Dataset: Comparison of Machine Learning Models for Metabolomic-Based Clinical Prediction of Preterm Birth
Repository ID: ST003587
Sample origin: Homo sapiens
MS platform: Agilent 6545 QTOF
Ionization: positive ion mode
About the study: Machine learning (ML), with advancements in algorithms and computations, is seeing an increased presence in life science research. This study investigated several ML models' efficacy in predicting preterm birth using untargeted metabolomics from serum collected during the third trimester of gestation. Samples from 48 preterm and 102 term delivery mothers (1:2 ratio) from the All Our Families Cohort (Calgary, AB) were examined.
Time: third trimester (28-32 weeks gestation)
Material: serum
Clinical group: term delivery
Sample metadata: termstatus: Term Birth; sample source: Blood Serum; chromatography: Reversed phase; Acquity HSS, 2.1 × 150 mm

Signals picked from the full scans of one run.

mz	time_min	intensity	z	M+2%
192.980	1.52	1.7e3	-	-
198.989	1.52	5.1e2	-	-
134.118	1.53	3.7e2	-	-
182.985	1.54	1.8e3	-	-
97.969	1.54	1.1e3	-	-
142.961	1.54	3.8e2	-	-
178.011	1.55	4.9e2	-	-
116.013	1.55	4.5e2	-	-
139.963	1.55	4.4e2	-	-
237.035	1.55	4.4e2	-	-
162.036	1.56	5.3e2	-	-
175.060	1.56	9.6e2	-	-
115.962	1.57	3.2e2	-	-
185.078	1.57	5.8e2	-	-
85.498	1.58	3.7e2	-	-
146.118	1.58	3.6e2	-	-
212.089	1.58	5.2e2	-	-
187.057	1.59	1.3e3	-	-
111.968	1.60	3.0e2	-	-
149.019	1.60	7.4e2	-	-
154.047	1.62	4.3e2	-	-
165.063	1.62	4.2e2	-	-
168.063	1.63	1.1e3	-	-
252.038	1.63	4.5e2	-	-
141.049	1.63	3.9e2	-	-
171.063	1.64	1.3e3	-	-
98.026	1.64	4.9e2	-	-
168.123	1.64	3.8e2	-	-
130.966	1.65	3.9e2	-	-
213.073	1.66	1.4e3	-	-
88.075	1.66	5.9e2	-	-
189.052	1.66	5.4e2	-	-
67.997	1.66	3.7e2	-	-
236.051	1.66	3.4e2	-	-
418.192	1.67	5.4e2	-	-
176.128	1.68	6.2e2	-	-
133.052	1.69	8.4e2	-	-
87.028	1.69	4.8e2	-	-
219.054	1.70	7.6e2	-	-
190.108	1.70	4.5e2	-	-
